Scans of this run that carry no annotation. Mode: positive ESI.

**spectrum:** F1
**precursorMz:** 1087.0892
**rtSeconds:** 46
#mass/charge	Relative
922.0095	1.000
923.0137	0.191
166.0875	0.131
120.0796	0.094
924.0139	0.052
413.4984	0.047
146.0867	0.042
407.1722	0.041
839.8798	0.041
529.1664	0.039
922.1219	0.039
620.2897	0.038
167.0901	0.031
599.2374	0.031
925.0007	0.030
922.1973	0.027
612.0703	0.026

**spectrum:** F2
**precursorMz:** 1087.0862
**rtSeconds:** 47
#mass/charge	Relative
922.0114	1.000
923.0125	0.271
166.0871	0.159
167.0921	0.069
120.0845	0.059
923.9927	0.051
146.0819	0.047
419.2098	0.045
601.2577	0.042
686.6776	0.041
927.1034	0.041
63.0503	0.040
625.5690	0.037
660.3008	0.037
923.5941	0.037
517.1602	0.036
168.0941	0.032
923.1819	0.030
316.1335	0.025

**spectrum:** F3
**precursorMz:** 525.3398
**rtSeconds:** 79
#mass/charge	Relative
244.1619	1.000
341.2169	0.540
129.1042	0.258
157.1421	0.195
110.0714	0.188
244.1401	0.179
342.2246	0.177
147.1085	0.171
306.1244	0.171
227.1084	0.157
294.1449	0.144
262.1392	0.121
483.1672	0.115
126.0533	0.113
131.0569	0.113
248.1592	0.113
232.0784	0.111
282.1336	0.105
220.0637	0.104
226.1572	0.102
245.0748	0.102
129.0596	0.100
208.1136	0.100
289.0912	0.100
316.0388	0.099
343.2210	0.099
209.1238	0.096
238.1196	0.096
395.1953	0.096
84.0842	0.094
218.1334	0.094
219.0740	0.094
244.0862	0.094
231.0891	0.093
377.1738	0.093
225.1265	0.091

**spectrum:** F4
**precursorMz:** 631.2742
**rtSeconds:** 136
#mass/charge	Relative
263.1035	1.000
264.1064	0.270
631.2745	0.248
199.1043	0.223
240.1286	0.193
287.1306	0.144
182.0016	0.140
266.1089	0.140
115.0852	0.134
181.0990	0.134
283.1093	0.134
200.1268	0.132
616.3049	0.132
303.1533	0.127
378.1332	0.127
255.1281	0.125
430.0359	0.125
455.2339	0.125
271.0976	0.123
379.9058	0.123
412.2136	0.123
168.0549	0.121
344.1904	0.121
369.1768	0.121
447.2090	0.121
501.2169	0.121
439.1697	0.119
358.0845	0.117
359.2553	0.117
153.0982	0.115
198.1183	0.115
542.1006	0.115
629.4474	0.115
337.1311	0.113
374.1152	0.113
351.1590	0.110

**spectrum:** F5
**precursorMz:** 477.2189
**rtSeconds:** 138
#mass/charge	Relative
203.1010	1.000
229.1168	0.775
231.0970	0.521
183.1148	0.492
168.0672	0.361
185.0928	0.338
204.1063	0.327
102.0552	0.314
128.1060	0.304
187.1112	0.304
213.0910	0.288
232.0978	0.270
197.1402	0.236
340.1566	0.230
213.1155	0.223
196.0615	0.209
214.0772	0.199
378.1217	0.188
129.0742	0.186
182.0956	0.186
245.1276	0.186
244.0871	0.183
278.1574	0.183
112.0914	0.178
211.1784	0.167
217.1275	0.167
142.0772	0.165
221.0438	0.165
297.1929	0.165
158.0836	0.162
347.1584	0.162
429.1460	0.162
118.0842	0.160
200.1381	0.160
187.0840	0.157
239.1452	0.157

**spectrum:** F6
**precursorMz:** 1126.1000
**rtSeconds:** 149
#mass/charge	Relative
205.0955	1.000
188.0697	0.522
922.0082	0.234
206.0997	0.104
189.0723	0.049
357.2126	0.045
146.0599	0.043
207.1050	0.037
204.1828	0.033
123.9242	0.031
140.0756	0.029
344.1722	0.029
923.0101	0.028
205.0131	0.027
144.0827	0.026
541.2125	0.026
160.0906	0.026
380.1966	0.025
600.2925	0.025
72.0544	0.025
142.0613	0.024
849.3484	0.024
494.2238	0.023
770.4400	0.023
1034.4683	0.023
588.6792	0.023
641.2783	0.022
707.3339	0.022
96.9953	0.022
190.0760	0.022
459.1898	0.022
525.2382	0.022
84.0387	0.021
678.3313	0.021
640.2618	0.021
515.1455	0.021

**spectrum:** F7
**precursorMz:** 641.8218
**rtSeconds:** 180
#mass/charge	Relative
314.1703	1.000
472.2399	0.946
215.1382	0.302
217.1183	0.297
641.8228	0.284
226.1184	0.214
269.1057	0.207
473.2407	0.202
315.1757	0.180
455.2118	0.146
603.3135	0.146
355.1606	0.135
397.1638	0.125
270.1100	0.119
456.2370	0.118
485.2369	0.114
229.1528	0.113
507.7662	0.112
380.1671	0.110
525.2663	0.102
288.1906	0.093
244.1298	0.091
328.2221	0.089
485.7408	0.086
245.1249	0.084
507.2671	0.084
508.2597	0.080
169.1298	0.072
398.1691	0.069
524.3102	0.069
218.1194	0.068
533.7734	0.064
357.1728	0.063
400.2064	0.062
244.1574	0.062
155.0828	0.060

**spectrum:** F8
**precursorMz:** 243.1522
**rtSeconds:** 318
#mass/charge	Relative
184.0747	1.000
159.0666	0.643
185.0819	0.400
172.0831	0.243
199.0920	0.223
198.0900	0.221
120.0796	0.205
158.0609	0.205
186.9944	0.179
169.0823	0.168
105.0357	0.150
110.9119	0.148
110.0698	0.143
45.9816	0.141
184.0134	0.139
160.0710	0.130
200.1001	0.130
129.0528	0.128
167.0772	0.126
129.0686	0.124
162.0576	0.124
186.0902	0.124
130.0597	0.117
168.0835	0.108
178.0489	0.108
182.1010	0.106
134.0643	0.104
154.0665	0.102
139.0072	0.099
161.9978	0.095
200.1410	0.095
173.0787	0.093
180.0840	0.093
183.0654	0.088
191.0695	0.088
98.9730	0.075

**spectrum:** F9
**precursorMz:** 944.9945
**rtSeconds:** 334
#mass/charge	Relative
441.3727	1.000
944.9976	0.817
424.3675	0.520
423.3567	0.439
535.6817	0.432
467.1619	0.405
188.1460	0.399
907.3256	0.399
286.1346	0.392
668.8330	0.385
671.8337	0.378
203.1775	0.371
257.0944	0.371
281.2261	0.371
233.1669	0.365
442.1997	0.358
221.1823	0.351
315.2618	0.351
442.3766	0.351
305.0914	0.345
348.0332	0.345
177.1746	0.338
617.9399	0.338
323.0892	0.331
298.1211	0.324
203.0510	0.317
443.3794	0.317
635.4019	0.317
491.3642	0.311
636.4396	0.311
759.0714	0.311
169.0125	0.304
359.2932	0.304
913.7861	0.304
355.4113	0.297
839.2804	0.297

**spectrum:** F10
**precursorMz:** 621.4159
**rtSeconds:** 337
#mass/charge	Relative
621.4164	1.000
129.1002	0.205
99.0818	0.175
254.9505	0.173
216.0860	0.161
414.1980	0.161
131.0023	0.157
494.5863	0.155
403.1507	0.152
202.0692	0.150
527.0120	0.148
84.0806	0.146
582.2819	0.141
80.9459	0.136
407.0638	0.134
477.9952	0.134
540.9999	0.134
195.1139	0.132
206.1361	0.130
334.2249	0.130
347.8887	0.130
527.5004	0.130
211.1467	0.127
359.9832	0.123
419.2381	0.123
439.9790	0.123
280.1204	0.120
360.2548	0.120
499.2304	0.120
213.0991	0.118
351.9270	0.118
413.2962	0.118
503.2939	0.118
591.9782	0.114
351.1182	0.111
547.4787	0.111

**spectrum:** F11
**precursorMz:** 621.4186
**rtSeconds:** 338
#mass/charge	Relative
621.4152	1.000
101.0345	0.150
131.0478	0.146
287.1848	0.146
420.2443	0.133
334.9268	0.131
357.0812	0.129
444.4351	0.129
149.0212	0.127
197.0538	0.127
199.1075	0.127
306.1863	0.125
372.9791	0.125
313.0034	0.119
405.1651	0.119
419.2261	0.119
588.2889	0.119
474.5368	0.117
118.1012	0.115
130.9978	0.115
265.0052	0.115
298.8734	0.115
528.5056	0.113
367.0406	0.111
427.0528	0.111
509.6156	0.111
222.2841	0.109
490.7169	0.109
549.1314	0.109
387.1552	0.107
451.1700	0.107
399.1176	0.105
526.5058	0.105
523.1176	0.103
229.1231	0.101
388.2081	0.101

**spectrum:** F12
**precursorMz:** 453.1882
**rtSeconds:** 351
#mass/charge	Relative
453.1851	1.000
86.0939	0.098
297.0853	0.098
319.1101	0.098
215.0264	0.095
285.0627	0.086
295.0979	0.086
305.1468	0.082
130.9999	0.079
194.8580	0.079
303.1880	0.077
306.9378	0.073
108.0250	0.072
202.0974	0.071
156.0740	0.069
196.0281	0.067
323.1463	0.067
219.0239	0.065
151.0097	0.064
167.1156	0.064
236.1443	0.064
339.2113	0.062
140.0638	0.061
230.0808	0.061
414.2625	0.061
255.1663	0.060
382.9731	0.060
256.1230	0.058
343.9803	0.058
209.1668	0.057
211.0282	0.057
254.9567	0.057
275.0265	0.057
296.0411	0.057
337.1057	0.057
405.0732	0.057

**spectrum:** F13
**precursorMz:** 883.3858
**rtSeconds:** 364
#mass/charge	Relative
453.1882	1.000
454.1880	0.403
453.2378	0.135
453.2793	0.133
301.1113	0.131
471.1519	0.127
498.1073	0.124
629.9417	0.122
79.0842	0.120
625.3300	0.120
841.0955	0.118
139.0822	0.114
643.3390	0.112
730.8904	0.112
800.8453	0.112
455.1880	0.110
693.1205	0.110
184.9854	0.108
618.4095	0.108
445.8817	0.105
509.2743	0.105
781.1987	0.103
627.0910	0.101
440.2080	0.099
725.0870	0.099
622.0483	0.097
469.1654	0.095
393.1273	0.089
452.2937	0.089
706.0715	0.086
340.1641	0.084
343.1256	0.084
454.2533	0.084
708.7305	0.084
755.9910	0.084
816.9531	0.084

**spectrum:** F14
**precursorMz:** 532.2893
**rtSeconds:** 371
#mass/charge	Relative
437.1928	1.000
438.1985	0.489
119.0859	0.250
439.1994	0.087
135.0774	0.071
118.0845	0.053
121.0640	0.040
371.0654	0.040
156.9544	0.040
263.1346	0.040
361.9621	0.040
379.2552	0.040
437.0894	0.040
437.3180	0.040
517.2230	0.040
438.1248	0.039
106.0793	0.037
378.1256	0.037
46.9736	0.036
149.0132	0.036
404.8047	0.036
129.1002	0.036
137.0825	0.036
268.8700	0.036
297.0922	0.036
261.7884	0.035
116.0705	0.034
228.0740	0.034
281.1560	0.034
397.2132	0.033
353.1400	0.033
395.9583	0.033
437.2837	0.032
462.1808	0.031
262.0554	0.030
431.0961	0.030

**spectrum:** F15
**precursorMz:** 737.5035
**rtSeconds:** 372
#mass/charge	Relative
737.4999	1.000
437.1923	0.790
438.1893	0.290
117.0900	0.239
296.9413	0.160
323.1962	0.132
437.2638	0.128
176.0741	0.126
208.0642	0.126
317.0961	0.124
396.0056	0.124
413.3080	0.124
592.5341	0.122
605.8526	0.122
592.9213	0.118
610.0385	0.116
132.1057	0.113
203.0679	0.113
354.3063	0.113
115.0362	0.111
151.0096	0.111
306.2797	0.111
599.9318	0.111
337.0508	0.109
453.2790	0.109
650.0419	0.109
621.0270	0.107
199.1016	0.101
570.4124	0.101
107.9672	0.099
646.4534	0.099
348.1295	0.097
301.9983	0.095
453.1647	0.095
324.3102	0.094
661.4447	0.094

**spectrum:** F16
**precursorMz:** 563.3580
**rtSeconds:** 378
#mass/charge	Relative
294.1829	1.000
292.1669	0.289
293.1689	0.230
295.1876	0.189
195.1857	0.064
56.9949	0.061
113.0745	0.057
252.2784	0.057
207.1334	0.056
296.1898	0.056
290.1974	0.055
162.0585	0.052
295.2245	0.050
310.1810	0.050
65.9719	0.049
145.0552	0.049
185.1395	0.049
312.1964	0.049
547.2227	0.049
104.0580	0.048
417.1118	0.048
102.0942	0.046
267.1419	0.046
271.1468	0.046
291.2278	0.046
190.9650	0.046
137.1361	0.045
222.0054	0.045
455.0457	0.045
245.1245	0.044
361.1230	0.042
134.0228	0.041
171.1461	0.041
293.1053	0.041
246.9705	0.041
561.3426	0.041

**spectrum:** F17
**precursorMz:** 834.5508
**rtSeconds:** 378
#mass/charge	Relative
294.1812	1.000
292.1663	0.297
295.1848	0.145
293.1669	0.089
565.3668	0.073
312.1869	0.061
310.1735	0.050
296.1794	0.044
162.8794	0.037
390.2786	0.032
292.2262	0.030
563.3671	0.030
723.0272	0.030
414.4325	0.029
566.3753	0.029
166.9743	0.028
229.1831	0.028
291.8660	0.027
614.2144	0.027
781.4318	0.027
210.7886	0.026
256.7947	0.026
272.2073	0.026
434.2595	0.026
246.0466	0.025
297.0887	0.025
326.2125	0.025
144.0060	0.023
294.2403	0.023
289.2027	0.023
295.2277	0.023
342.1320	0.023
434.7774	0.023
435.2708	0.023
560.8481	0.023
582.2912	0.022

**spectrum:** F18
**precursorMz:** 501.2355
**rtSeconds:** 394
#mass/charge	Relative
335.1508	1.000
353.1631	0.501
336.1501	0.332
410.1879	0.266
409.1868	0.257
354.1635	0.248
317.1366	0.192
336.1939	0.126
291.1194	0.124
323.1678	0.122
246.0093	0.118
356.8669	0.117
334.8612	0.115
79.0311	0.113
199.1073	0.113
447.2724	0.113
389.1916	0.111
398.0617	0.111
333.9487	0.109
219.9428	0.106
326.9742	0.104
305.1330	0.102
415.1776	0.102
114.0512	0.095
86.0645	0.093
113.0555	0.093
411.1852	0.093
341.3860	0.092
353.1176	0.092
327.1827	0.090
333.1826	0.090
336.2267	0.090
303.1846	0.086
309.1775	0.086
316.7531	0.086
130.9954	0.084

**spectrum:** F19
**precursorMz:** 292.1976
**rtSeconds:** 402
#mass/charge	Relative
249.1855	1.000
233.1508	0.666
234.1555	0.161
219.1364	0.160
203.1078	0.145
251.1897	0.131
161.0976	0.106
191.1111	0.091
250.1876	0.091
133.0665	0.085
136.9300	0.082
189.1208	0.078
171.1098	0.071
65.0244	0.068
175.0732	0.067
225.0878	0.063
183.0681	0.062
217.1629	0.061
151.0000	0.060
186.0984	0.060
133.1029	0.059
162.1016	0.059
172.0707	0.058
193.1198	0.058
192.1096	0.057
175.1149	0.056
184.0728	0.055
187.0869	0.055
252.0166	0.054
105.0704	0.053
159.0686	0.053
210.1111	0.053
226.9347	0.053
247.1488	0.053
109.0669	0.052
161.0605	0.052

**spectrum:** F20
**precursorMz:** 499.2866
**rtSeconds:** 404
#mass/charge	Relative
499.2884	1.000
353.2271	0.276
357.1881	0.246
183.1012	0.218
437.2024	0.179
354.2313	0.163
475.2017	0.162
329.1560	0.117
438.2019	0.110
169.0493	0.100
289.1422	0.097
211.1354	0.093
355.2357	0.092
167.9767	0.090
227.1925	0.089
167.0234	0.087
330.1716	0.087
129.0710	0.083
385.1475	0.083
284.0069	0.082
183.0467	0.079
419.1693	0.079
211.1643	0.077
153.0935	0.075
371.1540	0.075
476.2029	0.075
482.3552	0.075
310.8268	0.073
365.1428	0.073
304.0855	0.072
133.0627	0.070
327.3341	0.070
395.2431	0.069
220.8520	0.068
366.0550	0.068
402.1977	0.068

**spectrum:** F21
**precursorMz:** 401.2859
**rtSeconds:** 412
#mass/charge	Relative
401.2869	1.000
338.2710	0.260
149.0132	0.145
139.0774	0.140
347.0362	0.138
103.1272	0.134
194.0015	0.132
154.1281	0.130
242.9383	0.128
339.2772	0.125
96.0773	0.119
256.1516	0.117
102.0520	0.115
278.1474	0.109
283.2565	0.106
231.0589	0.104
299.9705	0.104
246.0591	0.098
380.3090	0.098
169.9545	0.096
278.9636	0.096
296.3066	0.089
311.2016	0.089
152.0448	0.085
399.3079	0.085
202.1002	0.079
328.0642	0.079
321.2195	0.077
212.8747	0.072
246.2650	0.072
247.2393	0.072
194.9108	0.068
325.1721	0.066
184.9854	0.064
121.9624	0.062
346.0814	0.062

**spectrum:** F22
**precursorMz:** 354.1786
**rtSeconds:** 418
#mass/charge	Relative
336.3267	1.000
337.3289	0.467
338.3349	0.231
200.1261	0.194
182.1171	0.192
352.2925	0.153
110.0198	0.133
151.1490	0.121
202.1116	0.116
135.1321	0.110
299.0932	0.108
296.2999	0.106
110.1053	0.103
324.2945	0.099
324.3232	0.099
133.0328	0.098
191.1519	0.098
292.3044	0.098
168.1427	0.096
180.7862	0.096
137.0965	0.093
201.1248	0.091
293.0900	0.088
313.2531	0.088
98.0594	0.086
98.9749	0.086
123.1134	0.083
260.7859	0.083
293.2602	0.083
137.1291	0.079
206.1161	0.079
163.1511	0.078
176.0598	0.078
198.0876	0.078
335.2760	0.078
169.1495	0.076

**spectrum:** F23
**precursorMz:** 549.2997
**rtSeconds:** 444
#mass/charge	Relative
379.1695	1.000
380.1732	0.354
381.1837	0.151
234.1095	0.120
113.0640	0.113
447.6887	0.105
104.0681	0.101
112.9921	0.101
510.1674	0.101
191.2096	0.100
174.1290	0.098
302.0676	0.098
262.1778	0.096
415.2464	0.096
241.7685	0.094
149.0178	0.093
215.1023	0.093
364.2957	0.093
255.1314	0.091
309.0207	0.091
359.1990	0.091
275.1288	0.089
382.1916	0.089
434.8522	0.089
214.9012	0.088
219.0740	0.088
397.1826	0.088
432.9805	0.088
315.8727	0.086
233.1098	0.084
359.1726	0.084
104.9868	0.081
186.0820	0.079
547.4926	0.079
549.3057	0.079
182.0769	0.074

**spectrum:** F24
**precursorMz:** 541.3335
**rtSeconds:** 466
#mass/charge	Relative
541.3339	1.000
357.1826	0.265
211.1283	0.226
395.2711	0.216
45.0495	0.181
539.2903	0.147
355.0628	0.136
285.1031	0.126
187.0623	0.124
256.0849	0.122
220.1345	0.120
358.1915	0.118
354.0521	0.116
321.8041	0.114
396.2773	0.114
454.0159	0.114
224.7418	0.108
325.3658	0.104
395.1992	0.104
214.9827	0.102
266.9405	0.102
523.2536	0.102
407.3044	0.100
406.0696	0.098
169.0512	0.096
438.2497	0.096
505.2133	0.096
276.1188	0.092
521.4680	0.088
372.2075	0.086
69.9954	0.083
157.0491	0.083
225.1451	0.083
283.2767	0.083
297.1505	0.079
373.1478	0.079

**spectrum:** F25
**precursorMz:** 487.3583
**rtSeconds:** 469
#mass/charge	Relative
487.3587	1.000
465.1467	0.094
445.2769	0.086
207.1017	0.081
406.2334	0.080
305.1430	0.077
227.1829	0.073
324.2153	0.073
211.1435	0.072
204.9217	0.070
155.0647	0.069
415.1689	0.068
289.1550	0.064
367.3636	0.064
254.2047	0.060
246.9234	0.059
271.8540	0.059
251.1805	0.057
354.9574	0.057
367.2112	0.055
333.9373	0.053
224.9204	0.051
460.5022	0.051
228.9783	0.048
309.2160	0.047
315.0990	0.047
341.1432	0.042
219.0648	0.040
164.0000	0.030

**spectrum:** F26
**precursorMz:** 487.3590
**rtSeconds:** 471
#mass/charge	Relative
487.3581	1.000
289.1451	0.123
323.2498	0.123
95.0318	0.116
100.0417	0.116
451.5284	0.110
421.2591	0.108
202.1002	0.102
402.1690	0.099
392.1540	0.097
278.7179	0.095
394.4090	0.093
371.1699	0.091
372.8788	0.091
249.0429	0.089
271.0059	0.089
166.0636	0.087
283.2531	0.085
452.9954	0.085
220.1373	0.081
285.0996	0.080
408.3680	0.080
354.2614	0.076
286.0268	0.072
181.1204	0.070
355.2124	0.066
485.4461	0.064
187.0622	0.062
484.3080	0.061
148.0827	0.059
383.2881	0.057

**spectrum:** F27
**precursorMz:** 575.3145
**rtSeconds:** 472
#mass/charge	Relative
379.1702	1.000
380.1714	0.313
104.9917	0.233
149.0132	0.180
215.0986	0.155
245.1495	0.155
233.1131	0.140
323.0892	0.132
305.2025	0.130
481.4557	0.130
381.0033	0.124
185.1260	0.122
299.1173	0.119
445.2314	0.107
219.0828	0.105
368.8784	0.103
175.0404	0.101
516.4413	0.101
353.0392	0.099
530.3395	0.099
379.2267	0.096
187.1085	0.094
186.9617	0.092
264.2031	0.092
458.2702	0.092
575.3225	0.092
475.2340	0.086
315.1877	0.084
496.6619	0.082
216.1181	0.080
233.1911	0.080
317.2592	0.080
155.0080	0.078
349.2061	0.078
431.6784	0.078
136.0047	0.076

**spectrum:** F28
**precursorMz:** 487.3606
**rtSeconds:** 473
#mass/charge	Relative
487.3619	1.000
303.9500	0.138
156.9495	0.129
83.0828	0.125
128.9534	0.123
118.0816	0.121
321.1376	0.109
228.9365	0.105
86.0958	0.103
204.0635	0.101
207.1678	0.101
483.4818	0.099
437.4054	0.092
323.1857	0.090
355.2202	0.090
448.2820	0.084
285.0796	0.082
395.2388	0.082
371.2111	0.080
354.2168	0.074
375.2397	0.072
354.2654	0.070
358.1975	0.060
196.9784	0.057

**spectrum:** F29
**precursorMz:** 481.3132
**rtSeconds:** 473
#mass/charge	Relative
481.3135	1.000
293.1715	0.285
294.1793	0.136
175.0352	0.096
164.9254	0.089
349.7340	0.085
272.0905	0.084
479.3340	0.084
89.0630	0.083
107.0830	0.073
135.9793	0.073
355.1978	0.073
399.2724	0.073
178.1312	0.070
469.4018	0.069
236.9676	0.067
401.2770	0.066
267.1518	0.065
116.1348	0.063
256.0564	0.063
404.2612	0.063
139.0705	0.062
362.1969	0.062
420.7170	0.062
446.7178	0.062
268.8799	0.061
98.8761	0.059
479.3906	0.059
371.2534	0.058
241.1570	0.056
250.9794	0.056
404.7890	0.056
211.1321	0.055
347.1735	0.055
237.0441	0.054
312.1845	0.054

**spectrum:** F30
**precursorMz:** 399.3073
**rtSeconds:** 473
#mass/charge	Relative
399.3085	1.000
145.0553	0.177
166.0971	0.166
107.0817	0.163
259.0137	0.158
81.0696	0.151
237.1207	0.151
185.0936	0.149
114.1340	0.141
240.0777	0.132
262.0523	0.125
186.9074	0.120
121.1013	0.117
314.2003	0.110
239.1576	0.103
314.3343	0.103
397.2729	0.103
159.0109	0.101
178.0198	0.096
307.1087	0.096
337.2154	0.091
311.2824	0.089
140.9546	0.086
269.0462	0.084
343.2289	0.077
203.0936	0.072
337.2556	0.058

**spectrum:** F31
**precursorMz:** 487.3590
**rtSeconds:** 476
#mass/charge	Relative
487.3573	1.000
176.0697	0.131
86.0999	0.121
87.1022	0.121
330.8970	0.107
393.9081	0.107
404.2491	0.103
377.2565	0.101
205.2011	0.099
277.1373	0.099
295.9729	0.099
369.2833	0.097
131.0045	0.095
174.0766	0.093
373.0865	0.093
379.3174	0.093
379.2206	0.089
233.1103	0.085
140.9877	0.083
186.9454	0.083
209.0922	0.079
485.3108	0.079
130.0824	0.077
177.0847	0.077
337.2044	0.077
431.3110	0.077
483.3289	0.075
305.1406	0.069
485.3983	0.069
287.1140	0.061
406.2060	0.060
218.9269	0.050
367.7149	0.046

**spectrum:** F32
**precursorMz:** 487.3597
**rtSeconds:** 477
#mass/charge	Relative
487.3591	1.000
81.9524	0.153
135.1205	0.153
159.0333	0.149
175.0398	0.147
176.8757	0.145
118.0924	0.123
253.1506	0.119
131.1069	0.113
310.1468	0.113
255.2329	0.107
258.7096	0.107
415.2219	0.107
484.4803	0.107
324.2156	0.103
173.1309	0.101
181.0963	0.099
211.1466	0.099
353.9996	0.095
429.3025	0.095
451.2118	0.095
484.3168	0.095
197.1429	0.093
391.4301	0.093
195.0773	0.085
277.1470	0.085
314.1684	0.083
459.3217	0.083
397.2290	0.081
463.2497	0.081
485.3367	0.081
213.0052	0.079
227.0963	0.079
373.1553	0.077
172.9870	0.075
226.9555	0.075

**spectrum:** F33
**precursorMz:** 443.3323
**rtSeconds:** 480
#mass/charge	Relative
443.3315	1.000
140.1415	0.130
176.0676	0.123
107.9672	0.112
341.2464	0.112
149.1321	0.110
189.0031	0.110
343.3207	0.108
108.0850	0.104
387.2722	0.104
386.0135	0.102
147.0589	0.101
153.1007	0.101
441.3639	0.101
341.3351	0.095
270.9831	0.089
323.3250	0.089
161.7979	0.086
151.1050	0.084
234.2609	0.082
283.2699	0.082
300.2667	0.082
244.0395	0.080
340.3106	0.080
204.1288	0.078
226.0430	0.078
227.0274	0.078
441.3973	0.078
236.8328	0.076
341.1840	0.074
352.6993	0.074
130.9658	0.073
234.0054	0.073
365.2372	0.073
329.9500	0.069
258.0323	0.067

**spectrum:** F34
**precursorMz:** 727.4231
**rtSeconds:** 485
#mass/charge	Relative
685.4358	1.000
686.4354	0.459
495.2585	0.157
529.2825	0.133
636.1137	0.127
725.5884	0.127
113.1274	0.123
138.9111	0.123
302.2093	0.119
687.4460	0.115
372.1807	0.111
158.0172	0.109
393.2612	0.109
408.9631	0.105
704.2391	0.105
723.5674	0.105
725.4295	0.105
539.4982	0.103
612.0881	0.103
616.3349	0.103
176.0620	0.101
686.5991	0.101
337.0985	0.099
447.1757	0.099
473.8829	0.099
649.1810	0.099
400.0950	0.097
558.9997	0.097
588.9108	0.097
685.3480	0.097
418.3065	0.095
523.2900	0.095
685.6097	0.095
497.2690	0.093
594.9225	0.093
365.2032	0.091

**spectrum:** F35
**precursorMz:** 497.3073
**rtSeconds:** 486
#mass/charge	Relative
497.3075	1.000
309.1641	0.350
381.2676	0.156
247.0612	0.072
382.2663	0.069
228.2031	0.067
176.0650	0.065
211.1422	0.060
225.1801	0.058
359.1877	0.057
311.0649	0.055
357.2162	0.054
317.1317	0.053
479.3338	0.053
208.0270	0.051
286.2220	0.051
376.9398	0.050
296.8901	0.048
193.1276	0.047
309.2234	0.047
135.0790	0.044
195.0051	0.044
212.1271	0.044
80.9495	0.043
207.0934	0.043
383.2650	0.043
414.3354	0.043
270.2801	0.042
306.2104	0.042
405.2209	0.042
166.1559	0.041
221.0941	0.041
310.1677	0.040
308.1860	0.039
381.3099	0.039
461.3607	0.039

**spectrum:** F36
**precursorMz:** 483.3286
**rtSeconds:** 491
#mass/charge	Relative
483.3288	1.000
295.1901	0.225
272.1068	0.118
225.1354	0.111
89.0555	0.100
355.0779	0.098
218.1305	0.093
286.0169	0.093
142.9441	0.091
387.0807	0.091
233.1123	0.089
267.1554	0.089
297.2019	0.089
296.1833	0.088
268.1638	0.086
300.0587	0.086
225.1026	0.084
233.7987	0.084
441.3181	0.084
121.0619	0.082
211.1357	0.082
281.1561	0.082
480.3180	0.082
409.2768	0.080
335.1851	0.077
239.1637	0.075
283.1768	0.075
439.1867	0.073
219.1593	0.071
225.0582	0.071
322.2144	0.066
441.0092	0.066
481.3075	0.066
299.0658	0.064
312.1985	0.062
236.1298	0.057

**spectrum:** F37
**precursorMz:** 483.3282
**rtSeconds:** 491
#mass/charge	Relative
483.3311	1.000
295.1854	0.211
211.1289	0.111
267.1538	0.101
141.1081	0.072
299.0658	0.072
117.9867	0.070
411.2982	0.070
215.1286	0.069
404.3491	0.069
230.9230	0.068
268.1633	0.065
438.4830	0.064
242.2913	0.063
300.0729	0.063
301.0597	0.063
133.0856	0.062
413.3084	0.061
223.0613	0.057
282.0435	0.057
296.1987	0.057
366.2944	0.056
480.3748	0.056
177.1165	0.055
197.1152	0.052
281.1962	0.051
153.9900	0.049
240.1424	0.048
136.0141	0.047
288.0242	0.047
236.1360	0.046
156.1337	0.045
177.2038	0.045
221.1267	0.045
224.0570	0.045
395.1125	0.045

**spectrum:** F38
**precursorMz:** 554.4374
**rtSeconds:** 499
#mass/charge	Relative
340.3232	1.000
341.3240	0.367
283.2661	0.319
123.1179	0.201
342.3383	0.149
300.2980	0.137
109.1002	0.128
343.6822	0.122
414.2873	0.120
423.3841	0.114
496.2593	0.112
206.9992	0.110
115.0406	0.104
251.1591	0.104
552.3646	0.101
554.4454	0.101
117.1031	0.099
130.9978	0.099
307.1333	0.099
186.0958	0.095
472.3613	0.095
551.6329	0.095
207.0936	0.093
355.1943	0.089
355.3322	0.089
521.4595	0.087
102.0943	0.085
301.1459	0.085
493.1598	0.085
185.1181	0.083
284.3017	0.083
411.2985	0.083
285.9129	0.079
378.3348	0.079
552.3273	0.079
155.1418	0.077

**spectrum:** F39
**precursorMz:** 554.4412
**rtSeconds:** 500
#mass/charge	Relative
340.3210	1.000
341.3204	0.450
123.1174	0.433
283.2633	0.393
354.3377	0.213
102.0948	0.176
554.4434	0.167
413.2942	0.165
272.8881	0.158
366.3783	0.158
84.0780	0.152
344.8182	0.149
284.2736	0.145
257.1105	0.143
300.2911	0.134
127.1517	0.130
292.8112	0.125
381.2016	0.123
242.0470	0.121
158.0149	0.119
367.3569	0.119
297.1268	0.114
366.1310	0.114
412.2844	0.114
465.2464	0.112
251.1906	0.110
546.9490	0.110
251.2820	0.108
274.1176	0.108
342.3273	0.108
184.8882	0.105
195.0692	0.105
110.0949	0.103
234.1273	0.101
319.3449	0.099
473.3555	0.099

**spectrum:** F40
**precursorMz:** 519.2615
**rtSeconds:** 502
#mass/charge	Relative
519.2605	1.000
176.0639	0.157
364.1727	0.119
161.0985	0.112
307.1036	0.102
363.1689	0.097
215.0996	0.081
384.3754	0.081
233.1793	0.071
225.0343	0.067
463.3361	0.066
491.2325	0.066
174.1318	0.065
505.4732	0.065
486.1568	0.064
215.1754	0.062
251.0426	0.061
266.7850	0.056
175.0170	0.055
236.9403	0.055
335.1781	0.055
128.9987	0.054
511.3631	0.054
517.2921	0.051
378.3349	0.050
517.3591	0.050
174.0977	0.049
335.2109	0.047
375.2787	0.046
381.1861	0.046
343.2033	0.045
185.1371	0.044
365.1770	0.041
464.2351	0.041
268.3035	0.040
308.6647	0.040

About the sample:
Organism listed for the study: Homo sapiens
Acquired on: maXis
Preparation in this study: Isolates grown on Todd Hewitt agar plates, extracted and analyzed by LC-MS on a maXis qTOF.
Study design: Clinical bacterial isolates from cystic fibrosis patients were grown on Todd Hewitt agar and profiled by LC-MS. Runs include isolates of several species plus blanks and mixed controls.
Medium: Todd Hewitt agar
Material: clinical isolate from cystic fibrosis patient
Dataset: CF Strains Todd Hewitt Agar
